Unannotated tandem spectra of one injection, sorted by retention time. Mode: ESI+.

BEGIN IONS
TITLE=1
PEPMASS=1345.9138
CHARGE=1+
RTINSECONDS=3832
523.7938 51
547.6912 66
549.7949 37
643.8307 40
712.9349 55
745.9594 48
751.6476 27
760.2242 29
798.9935 100
822.8669 26
829.9709 32
853.9640 51
1079.1614 34
1103.0403 64
1192.8344 45
1230.1439 38
1241.2506 35
1328.5728 91
END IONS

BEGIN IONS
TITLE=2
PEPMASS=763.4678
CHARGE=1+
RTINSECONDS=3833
184.1316 61
185.1095 17
186.1971 7
282.2860 7
283.2350 7
322.1187 49
432.3468 6
506.3093 13
507.3552 13
508.3175 11
578.7986 41
621.8865 20
622.9177 17
665.8179 14
707.8162 5
744.0237 6
745.3177 21
746.4928 100
END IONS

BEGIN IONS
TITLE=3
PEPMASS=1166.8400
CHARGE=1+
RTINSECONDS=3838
515.0446 25
528.6251 62
537.5857 31
564.5992 97
578.6194 27
681.0035 31
797.1552 33
805.2085 28
866.3041 24
897.4282 22
923.1722 29
973.8032 28
1005.3247 27
1094.5295 22
1123.5685 26
1135.3722 24
1149.1796 100
1158.0653 63
END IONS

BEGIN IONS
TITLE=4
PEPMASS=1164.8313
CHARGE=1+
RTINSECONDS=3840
515.5007 22
628.2673 33
659.6824 49
660.9937 47
663.1108 20
677.8287 24
678.9584 59
807.5028 24
839.9426 27
947.2788 23
985.1560 26
990.0569 14
1001.9980 100
1003.3625 16
1051.4419 17
1107.1559 34
1135.4237 14
1147.1486 60
END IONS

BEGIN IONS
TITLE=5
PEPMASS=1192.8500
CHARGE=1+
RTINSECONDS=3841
561.7587 26
571.4344 35
582.5610 28
603.8549 17
604.8036 19
661.9113 57
727.6139 19
810.8826 22
871.1848 58
893.9833 24
910.2324 16
915.5793 15
922.0515 15
1002.2102 16
1034.9949 31
1099.0575 16
1145.9698 37
1175.0532 100
END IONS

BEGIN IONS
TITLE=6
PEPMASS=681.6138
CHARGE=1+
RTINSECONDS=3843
645.8406 6
662.8968 28
663.8396 100
664.6718 4
END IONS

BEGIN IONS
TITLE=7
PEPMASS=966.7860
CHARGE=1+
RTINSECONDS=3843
309.3368 29
469.6862 30
496.8065 23
497.7176 53
498.8717 25
530.8340 26
587.7999 27
596.9725 23
601.6692 21
603.8556 36
631.8479 24
684.8582 22
903.9054 20
906.9258 100
909.0454 49
948.1250 49
949.1504 97
950.1931 24
END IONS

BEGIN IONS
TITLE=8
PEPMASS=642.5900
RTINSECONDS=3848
262.2531 5
264.2683 100
292.3000 12
353.3968 3
398.4025 3
399.4023 5
400.4063 5
456.4680 3
470.4825 3
497.5475 9
624.6111 11
642.5881 13
END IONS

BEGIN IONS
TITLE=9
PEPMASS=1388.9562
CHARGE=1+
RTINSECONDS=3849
509.1776 44
528.7472 34
576.5165 57
722.8877 42
786.6045 36
825.8398 53
1025.0206 46
1035.9762 48
1042.6165 94
1079.0951 64
1114.4590 41
1127.7299 54
1134.9615 52
1135.9744 81
1166.3859 54
1322.7291 43
1350.1335 37
1370.7469 100
END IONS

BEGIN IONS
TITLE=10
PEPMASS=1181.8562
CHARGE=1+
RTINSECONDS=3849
424.7640 73
551.7052 88
567.6316 77
579.7037 97
594.5964 77
696.1699 56
816.9803 81
844.9406 65
913.8000 63
918.8884 51
960.0254 55
1071.9385 57
1120.5371 89
1123.1656 100
1129.5599 100
1137.1931 51
1151.2971 70
1166.1700 91
END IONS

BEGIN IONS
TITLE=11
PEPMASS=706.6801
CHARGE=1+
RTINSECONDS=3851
184.0730 100
185.0764 17
END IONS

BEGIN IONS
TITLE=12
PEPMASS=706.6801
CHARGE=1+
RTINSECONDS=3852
184.1237 100
185.1266 22
410.0832 9
551.8855 12
580.5868 29
581.6578 24
631.8236 46
644.7954 9
647.7562 10
648.8710 11
649.8058 99
651.7863 13
659.8234 13
660.8455 18
671.9535 12
688.9746 44
689.9049 98
690.8444 15
END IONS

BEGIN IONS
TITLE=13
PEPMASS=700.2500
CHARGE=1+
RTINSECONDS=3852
149.0448 82
150.0435 10
151.0415 16
167.0553 30
221.0840 81
222.0845 22
223.0804 23
225.0426 100
226.0426 30
227.0385 30
239.0945 49
240.0960 11
241.0915 17
281.0509 24
283.0481 11
299.0615 35
300.0617 14
301.0585 24
END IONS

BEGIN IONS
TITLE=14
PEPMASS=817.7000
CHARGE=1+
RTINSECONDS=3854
184.1489 100
185.1581 28
186.1845 10
632.8990 10
799.9467 36
END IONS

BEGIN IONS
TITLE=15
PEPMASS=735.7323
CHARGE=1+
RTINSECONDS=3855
184.1272 41
185.0867 5
593.9942 3
594.8732 15
630.8044 49
648.8044 100
649.5957 4
678.0322 4
700.9308 5
717.0040 4
717.9795 12
718.9099 9
END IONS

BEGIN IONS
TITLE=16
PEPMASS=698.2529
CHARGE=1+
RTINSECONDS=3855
149.0448 70
167.0553 29
209.0114 5
221.0840 91
225.0427 100
227.0219 7
239.0946 57
281.0510 28
285.0099 5
295.1028 11
299.0616 56
355.0692 7
359.0274 3
369.1221 3
END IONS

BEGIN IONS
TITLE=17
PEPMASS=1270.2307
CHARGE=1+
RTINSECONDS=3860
351.1769 47
567.7881 25
647.9187 55
671.8738 23
684.6422 34
687.4999 23
709.0833 49
862.9371 35
879.8535 46
899.5199 100
1092.4845 25
1160.9666 50
1183.4406 32
1191.4384 50
1196.4724 51
1221.7499 26
1252.6323 45
1253.6593 42
END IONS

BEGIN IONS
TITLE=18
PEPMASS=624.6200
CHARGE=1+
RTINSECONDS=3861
296.2940 7
296.3311 77
297.3344 33
300.3257 17
310.3103 42
311.3136 49
312.3263 46
352.3935 86
353.3964 52
354.3979 7
356.3882 14
357.3920 6
366.3727 27
367.3766 40
368.3884 49
588.6427 14
605.6420 76
606.6520 100
END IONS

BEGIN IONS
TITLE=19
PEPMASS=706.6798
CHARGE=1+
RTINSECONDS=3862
184.0932 9
579.6704 9
580.7649 9
601.6516 6
630.8683 56
648.7878 100
649.6204 6
658.8770 6
688.9180 46
689.8831 8
END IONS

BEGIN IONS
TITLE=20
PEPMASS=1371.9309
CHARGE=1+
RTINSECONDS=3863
376.7424 29
430.4896 99
483.5522 42
696.4384 48
711.1075 49
716.9147 30
749.7159 34
823.6940 81
848.6793 68
1052.9458 30
1068.2585 31
1081.1320 39
1088.0328 45
1134.4038 40
1154.8762 33
1202.0189 39
1336.5571 32
1354.3412 100
END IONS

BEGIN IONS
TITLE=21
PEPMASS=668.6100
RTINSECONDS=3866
342.4030 39
343.3902 26
365.4397 13
366.4156 28
367.4386 21
631.8682 3
633.0361 6
633.7512 100
649.9072 9
650.8362 29
651.7514 49
END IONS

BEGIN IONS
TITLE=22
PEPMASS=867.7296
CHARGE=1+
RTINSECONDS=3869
184.1352 100
184.8441 5
496.7730 18
497.7613 36
498.7662 7
660.8828 4
682.9244 9
683.8879 4
684.9591 7
726.9629 15
780.8716 5
807.0621 7
807.9056 85
808.9664 84
809.8884 6
824.8970 5
849.1444 5
850.0101 59
END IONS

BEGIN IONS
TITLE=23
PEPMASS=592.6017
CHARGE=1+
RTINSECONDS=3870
95.0856 17
97.0648 6
97.1012 12
109.1012 14
111.1170 6
121.1018 4
123.1169 10
137.1323 5
252.2675 7
265.2524 16
266.2848 5
293.2852 4
295.3000 13
340.3871 4
354.3696 4
564.6069 100
574.5904 15
592.5940 63
END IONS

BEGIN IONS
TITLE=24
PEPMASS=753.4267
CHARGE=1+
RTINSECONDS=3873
340.1492 33
380.2574 10
391.4532 7
622.9764 5
641.6981 3
697.7587 47
710.7473 5
734.1588 3
735.1353 12
736.4138 100
END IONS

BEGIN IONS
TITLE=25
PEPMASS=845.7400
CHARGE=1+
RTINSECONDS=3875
184.1709 100
185.1086 22
186.0816 7
659.8904 4
660.8179 43
827.1119 4
827.9753 22
END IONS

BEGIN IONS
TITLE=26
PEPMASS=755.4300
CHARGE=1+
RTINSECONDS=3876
153.1814 4
340.2039 15
341.3726 8
342.2155 8
379.4592 98
382.7984 4
392.4503 18
614.7576 4
624.9269 4
681.8708 4
695.8843 5
697.9924 3
698.9081 9
711.8727 3
736.0986 3
737.2031 9
738.0620 40
738.6824 100
END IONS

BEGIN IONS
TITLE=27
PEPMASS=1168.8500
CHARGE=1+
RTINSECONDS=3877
514.5435 26
538.7223 24
541.8029 27
556.6245 28
581.5046 29
582.6093 42
592.5476 30
682.8972 40
886.8021 35
976.4666 30
1008.8988 45
1050.3761 25
1082.1835 34
1109.2212 55
1129.8254 35
1137.2782 54
1151.1790 100
1152.0830 54
END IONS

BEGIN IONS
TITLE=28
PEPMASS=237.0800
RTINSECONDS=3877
116.9680 100
134.9785 10
152.9891 3
195.0359 99
237.0834 4
END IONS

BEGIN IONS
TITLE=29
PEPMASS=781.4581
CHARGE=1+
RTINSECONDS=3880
93.1179 5
128.9590 5
146.9816 73
163.8474 5
164.0084 6
237.0536 6
292.3015 7
316.8622 6
343.2637 5
391.3136 7
408.9821 5
509.7686 5
623.8766 5
634.6415 16
635.6520 10
656.6287 100
657.6351 64
695.4209 5
END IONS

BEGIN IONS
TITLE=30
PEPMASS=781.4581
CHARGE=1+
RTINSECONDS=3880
390.4261 13
654.8672 3
656.8199 100
657.8845 59
684.0475 3
721.6904 11
722.7411 7
737.8481 10
738.8258 8
762.9733 4
763.9636 9
764.7769 3
END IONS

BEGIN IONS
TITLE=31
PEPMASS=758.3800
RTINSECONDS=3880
184.0731 100
367.3206 8
395.3517 16
758.3824 32
END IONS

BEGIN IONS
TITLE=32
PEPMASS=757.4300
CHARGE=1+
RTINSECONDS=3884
184.2073 8
342.1698 17
343.2499 9
344.2512 6
364.4496 32
365.4322 14
382.6972 14
419.4480 6
616.7520 11
625.9117 6
640.8373 9
658.9548 7
697.9318 11
698.8311 12
721.8597 12
738.9310 26
739.9075 100
740.5933 88
END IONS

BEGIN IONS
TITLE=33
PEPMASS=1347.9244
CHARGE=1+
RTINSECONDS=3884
423.1559 42
485.1994 48
606.8994 42
707.6857 56
738.0413 54
738.6836 37
753.9073 38
763.7676 37
787.6648 51
790.8604 66
798.6743 42
827.6246 100
863.9224 48
1009.3390 42
1043.0345 62
1108.6733 62
1236.4164 49
1329.6895 41
END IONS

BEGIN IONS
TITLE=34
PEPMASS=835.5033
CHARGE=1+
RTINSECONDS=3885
146.9818 17
184.0732 48
185.0766 7
252.2679 12
264.2685 99
265.2720 42
278.2838 11
280.2993 8
282.2789 8
292.2997 79
293.3028 38
310.3121 11
652.6000 100
655.6610 6
657.6768 9
673.6675 7
748.4919 13
776.5916 37
END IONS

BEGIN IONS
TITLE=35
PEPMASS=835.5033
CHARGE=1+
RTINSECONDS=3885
184.1492 6
642.9555 4
643.9224 4
652.8752 5
654.8881 84
655.9004 76
656.9102 13
657.9266 10
672.8969 21
673.9352 24
748.8441 11
775.9901 5
776.8674 100
792.0859 4
792.9244 5
806.1169 5
817.0103 5
818.0276 12
END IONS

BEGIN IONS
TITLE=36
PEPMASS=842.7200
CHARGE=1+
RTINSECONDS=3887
184.1509 100
185.0352 13
657.8512 50
782.9203 12
783.9136 10
825.0469 33
END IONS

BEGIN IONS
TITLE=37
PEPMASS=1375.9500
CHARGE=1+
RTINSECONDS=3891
583.6461 42
673.7368 45
724.6765 45
796.8574 62
952.8282 44
987.5449 35
1011.2239 38
1039.5874 33
1121.0494 32
1165.3119 34
1173.4135 39
1276.3169 34
1317.6204 50
1341.6543 34
1357.6429 100
1358.5706 40
1359.8752 33
1368.4026 33
END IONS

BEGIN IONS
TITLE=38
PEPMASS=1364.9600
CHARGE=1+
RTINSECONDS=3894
328.7829 37
340.0290 39
451.7675 35
468.2741 28
561.8984 43
830.2205 38
863.2250 48
986.4913 62
988.9446 100
1029.3634 68
1055.3359 48
1132.1053 37
1134.1892 34
1143.9543 32
1290.4513 82
1303.6766 34
1333.4568 39
1352.6151 54
END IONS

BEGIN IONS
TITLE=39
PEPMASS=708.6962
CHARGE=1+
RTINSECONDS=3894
597.6891 11
651.9276 24
653.8044 100
654.9944 4
661.9202 4
663.7153 5
664.7065 15
690.9473 9
691.9120 32
692.9686 6
END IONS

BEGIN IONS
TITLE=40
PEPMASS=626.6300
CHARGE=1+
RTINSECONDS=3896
266.2841 9
267.2873 11
268.2909 5
284.2949 14
285.2981 21
286.3014 8
303.3085 5
340.3578 3
341.3604 9
342.3636 5
590.6122 5
608.6235 100
END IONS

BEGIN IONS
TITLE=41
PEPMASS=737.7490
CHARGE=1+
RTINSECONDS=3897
184.0273 7
186.2162 6
467.6566 11
499.7205 6
551.8259 23
613.7766 8
636.8045 6
650.8982 14
662.6647 8
679.8177 9
681.8177 36
693.8108 8
702.0394 15
702.8373 40
705.9052 13
719.8042 100
720.9075 30
732.2157 6
END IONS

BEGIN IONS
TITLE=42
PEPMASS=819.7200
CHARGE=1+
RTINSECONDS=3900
184.1270 100
185.1160 32
186.1059 11
634.8402 10
801.9244 22
END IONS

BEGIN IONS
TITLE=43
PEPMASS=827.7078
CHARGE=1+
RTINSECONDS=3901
184.1532 100
185.1516 6
571.6947 8
573.8058 14
575.6152 17
587.7648 4
599.8490 7
686.8911 46
702.0461 4
767.9529 10
768.9717 21
769.7693 10
771.8295 6
781.8309 6
792.0828 5
809.2111 8
810.0594 98
811.0808 4
END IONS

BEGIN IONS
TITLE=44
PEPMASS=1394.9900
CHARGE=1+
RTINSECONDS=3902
546.0333 15
547.6355 16
548.6372 20
573.9510 30
575.0050 49
802.4539 12
821.8313 87
822.7097 79
836.9525 11
847.7344 100
848.8599 51
849.9111 17
850.7908 15
853.8418 13
873.6798 19
1132.2069 11
1377.4360 37
1378.4611 19
END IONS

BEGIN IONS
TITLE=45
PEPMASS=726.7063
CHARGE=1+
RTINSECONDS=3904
337.3843 14
364.4252 100
369.2878 7
388.4490 11
390.4315 47
513.5659 8
596.0520 8
608.9271 21
609.9805 13
650.8689 6
666.7163 9
668.8824 61
669.8098 14
670.8146 10
682.8613 9
707.8705 68
708.8552 98
709.8022 15
END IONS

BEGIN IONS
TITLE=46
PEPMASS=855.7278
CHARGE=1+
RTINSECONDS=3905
184.1062 100
184.8137 5
713.9503 4
714.8632 97
796.9198 23
837.9528 48
END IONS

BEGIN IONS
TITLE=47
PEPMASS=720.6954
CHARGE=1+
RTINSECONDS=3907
184.1319 52
421.4650 15
450.2115 15
451.3487 22
577.6288 17
579.7606 29
593.5546 15
594.5222 11
601.7714 15
605.8744 9
644.8942 53
662.7913 96
684.7781 13
685.9482 21
701.9232 9
702.9094 100
703.8265 56
705.8831 18
END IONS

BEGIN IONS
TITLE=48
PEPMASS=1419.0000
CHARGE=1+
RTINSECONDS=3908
547.6793 26
548.8228 16
575.7965 16
577.0424 10
689.7026 10
690.7375 7
717.8866 9
825.6873 64
826.7070 55
843.7124 96
844.6829 79
853.7113 48
854.6615 41
871.7917 100
872.6459 68
1164.9453 12
1357.4738 6
1401.5150 9
END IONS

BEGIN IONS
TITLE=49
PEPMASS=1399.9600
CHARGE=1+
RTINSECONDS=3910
547.6559 24
548.8307 24
549.7115 37
576.7939 42
577.7935 53
822.8088 34
823.5801 100
824.5531 87
826.7894 16
849.8640 17
850.6584 70
851.9537 63
852.7327 72
853.7159 36
1116.8325 19
1306.6154 20
1328.3438 18
1382.4834 18
END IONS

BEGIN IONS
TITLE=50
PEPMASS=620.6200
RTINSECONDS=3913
590.7943 15
600.8879 3
601.9249 15
602.8094 100
END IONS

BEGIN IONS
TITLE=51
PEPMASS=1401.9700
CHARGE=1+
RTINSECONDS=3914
421.7586 81
508.7847 56
575.9296 53
626.7776 100
770.5344 80
822.7655 57
826.7759 56
852.6973 68
888.1917 53
1255.6448 63
1260.6423 96
1266.5222 66
1299.5874 70
1329.3101 68
1342.6599 59
1366.4843 61
1383.3778 52
1401.9681 62
END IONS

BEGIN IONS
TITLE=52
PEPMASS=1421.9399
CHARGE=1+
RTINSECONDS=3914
95.0856 7
109.1012 4
121.1012 4
135.1166 4
237.2208 6
256.9584 10
265.2521 3
274.9691 100
547.4713 14
573.4867 32
575.5023 35
601.5179 11
END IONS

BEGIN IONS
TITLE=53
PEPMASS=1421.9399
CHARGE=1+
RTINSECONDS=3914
547.7404 11
573.7050 29
575.6851 33
601.7451 12
821.6621 34
829.6459 5
831.7262 4
847.7036 100
849.6748 100
875.7267 38
END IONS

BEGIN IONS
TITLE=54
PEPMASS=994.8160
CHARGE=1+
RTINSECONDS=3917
408.4092 45
418.5005 35
434.4450 66
498.6892 32
559.6915 23
575.7920 20
587.8045 58
601.7778 25
603.8060 39
605.8573 29
615.8997 23
629.8743 44
656.5521 100
935.0081 30
937.0433 100
963.1921 27
976.7081 68
977.3615 93
END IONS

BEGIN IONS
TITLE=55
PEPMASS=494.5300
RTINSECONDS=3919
493.5538 12
494.2491 1
494.2813 1
494.3158 1
494.3493 1
494.3816 1
494.4131 1
494.5287 100
494.6806 1
494.7137 1
494.7470 1
494.7803 1
494.8137 1
END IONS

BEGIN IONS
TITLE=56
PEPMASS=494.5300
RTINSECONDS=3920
439.3646 93
476.6618 100
END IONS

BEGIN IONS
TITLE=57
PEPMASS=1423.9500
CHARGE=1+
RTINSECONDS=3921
95.0855 5
109.1010 3
121.1014 3
135.1169 4
176.9923 4
256.9585 8
274.9689 100
275.9721 9
276.9731 4
547.4751 4
548.4730 6
573.4852 14
574.4904 18
575.4985 19
576.5049 16
577.5092 8
601.5165 4
602.5185 5
END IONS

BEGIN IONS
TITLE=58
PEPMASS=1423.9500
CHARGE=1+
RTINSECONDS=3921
547.6970 9
548.6528 10
573.6931 27
574.7176 31
575.7135 33
576.7139 29
602.7217 10
821.7191 27
822.7034 31
823.7676 11
847.7458 69
848.7332 92
849.7341 100
850.7500 89
851.7567 37
875.7354 25
876.7467 30
877.7318 16
END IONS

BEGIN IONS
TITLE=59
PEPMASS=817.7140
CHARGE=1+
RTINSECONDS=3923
184.1546 100
185.1277 3
632.7868 7
676.8824 10
799.9399 16
END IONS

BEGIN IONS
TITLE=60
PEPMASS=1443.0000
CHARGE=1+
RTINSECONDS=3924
730.6198 32
843.6624 33
848.8412 71
851.7341 34
852.8719 39
853.7457 32
869.7446 100
870.6090 66
871.6978 96
877.8362 46
1079.3494 44
1187.1689 43
1187.9330 31
1190.1055 37
1241.2920 56
1374.9347 34
1382.9398 36
1426.6505 29
END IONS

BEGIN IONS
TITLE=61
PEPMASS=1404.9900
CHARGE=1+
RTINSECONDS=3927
437.9390 35
547.9537 33
696.8918 100
777.7096 32
779.2399 39
793.0718 32
818.8309 50
832.6494 43
844.7452 32
1039.0886 37
1118.1285 41
1122.4170 39
1134.4103 38
1199.1377 46
1202.3066 74
1347.6333 42
1363.9238 46
1386.5924 61
END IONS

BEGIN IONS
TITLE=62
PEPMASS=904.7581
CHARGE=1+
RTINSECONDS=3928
575.7568 44
577.8192 21
587.7476 13
589.7622 9
603.7203 12
605.7792 22
613.7783 10
631.8076 20
824.0098 12
842.0781 10
845.9922 10
852.0627 38
854.0498 70
869.9287 100
871.0748 12
886.4178 17
887.0581 46
887.9489 35
END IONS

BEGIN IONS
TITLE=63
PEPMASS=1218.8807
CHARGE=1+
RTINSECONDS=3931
559.8278 28
561.7430 97
562.8618 29
587.7787 56
589.8734 48
603.7126 34
615.9424 33
632.4887 51
658.4489 62
684.9283 28
714.0306 27
714.9944 27
731.8214 29
732.9944 30
751.4106 27
1056.1002 26
1131.1586 36
1201.1582 100
END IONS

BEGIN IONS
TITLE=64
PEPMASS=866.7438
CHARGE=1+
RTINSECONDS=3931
120.9659 15
124.9987 3
146.9816 58
184.0730 100
207.9977 85
264.2671 4
659.5970 21
661.6052 9
681.5779 9
682.6438 13
683.5714 11
683.6547 78
807.6465 43
END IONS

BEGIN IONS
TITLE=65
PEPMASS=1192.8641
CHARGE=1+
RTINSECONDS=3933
533.7375 19
535.6499 92
561.7279 52
563.8095 23
564.5349 12
606.6176 19
616.7874 17
632.5224 13
658.5926 14
687.9030 11
705.0326 11
708.2551 11
1125.2980 11
1133.1560 27
1135.3075 24
1149.6622 14
1175.2173 100
1176.5427 11
END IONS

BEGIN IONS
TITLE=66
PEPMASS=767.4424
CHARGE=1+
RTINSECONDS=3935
340.1245 42
394.1100 8
625.7488 8
626.7593 5
636.8800 5
646.9434 9
669.0558 9
669.9756 6
693.8721 10
707.6660 19
708.7874 12
710.9750 6
711.8459 41
723.7656 14
724.7659 13
749.1914 41
750.0011 100
750.6792 71
END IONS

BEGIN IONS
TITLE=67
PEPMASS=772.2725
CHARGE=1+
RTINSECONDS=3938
149.0449 62
167.0554 23
184.0732 95
209.0113 5
221.0842 100
225.0428 90
227.0219 5
239.0947 66
281.0511 31
285.0097 4
295.1029 24
299.0617 52
313.1136 5
355.0696 10
369.1214 10
END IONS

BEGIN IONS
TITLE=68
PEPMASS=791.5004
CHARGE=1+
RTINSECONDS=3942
322.2821 28
323.2093 8
437.5068 6
605.8132 15
606.8739 19
607.8784 100
651.8196 8
668.8673 56
672.9319 5
693.8502 5
694.9091 14
733.8372 7
749.9080 7
757.0625 4
762.7787 5
774.1422 21
775.1007 39
775.7522 47
END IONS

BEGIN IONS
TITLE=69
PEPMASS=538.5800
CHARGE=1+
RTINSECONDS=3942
284.2952 49
285.2986 54
286.3013 5
299.3140 2
313.3296 2
519.5695 2
538.5840 100
END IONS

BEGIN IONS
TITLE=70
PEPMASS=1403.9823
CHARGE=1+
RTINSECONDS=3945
553.7487 44
576.7745 38
578.9041 44
696.9009 31
715.0531 62
826.6622 100
865.8301 91
877.2096 31
907.9529 54
1039.1210 79
1200.2041 30
1201.2340 41
1242.3192 84
1326.5743 42
1346.2775 55
1358.9073 40
1372.6462 35
1394.6876 40
END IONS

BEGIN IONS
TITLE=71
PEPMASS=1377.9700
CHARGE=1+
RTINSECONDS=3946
309.3533 41
375.4274 24
670.9783 22
733.6965 28
775.7019 89
790.9950 24
800.8650 36
1000.9556 23
1013.1816 33
1175.5422 31
1218.5608 23
1234.2733 30
1275.5353 23
1320.2827 28
1325.7599 22
1342.5983 34
1359.5551 100
1360.6108 58
END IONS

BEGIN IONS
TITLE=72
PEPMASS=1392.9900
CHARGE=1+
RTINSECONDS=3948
346.6702 22
381.4365 20
386.8584 67
417.8087 20
420.1311 46
576.6967 39
638.4481 39
729.0010 56
772.0256 30
818.3760 57
830.7986 37
889.9338 21
998.1787 23
1190.9705 57
1210.5626 21
1315.3359 100
1316.9779 37
1375.5851 90
END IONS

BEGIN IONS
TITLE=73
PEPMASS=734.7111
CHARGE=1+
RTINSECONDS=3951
184.1176 100
185.1003 11
435.4928 10
437.5120 46
461.4402 6
463.4404 35
519.5885 43
573.6985 26
575.7050 7
601.7957 10
658.8643 41
676.8303 86
690.0103 5
699.8594 20
701.8556 7
716.0835 18
716.9526 45
717.8318 61
END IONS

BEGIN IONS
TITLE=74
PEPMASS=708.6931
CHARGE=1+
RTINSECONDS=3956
411.4325 3
437.4918 4
465.5194 6
493.5799 7
632.9116 6
650.8674 9
651.7344 6
652.7174 3
663.7449 4
672.9368 6
689.9446 8
690.9130 100
691.8395 12
END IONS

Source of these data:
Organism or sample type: Homo sapiens
Acquired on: LTQ Orbitrap Velos
This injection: material: primary human airway epithelial cells; treatment: icMERS-CoV infection; method: lipidomics LC-MS/MS positive mode, HSS T3 column, LTQ Orbitrap Velos; time: 0 h
Study: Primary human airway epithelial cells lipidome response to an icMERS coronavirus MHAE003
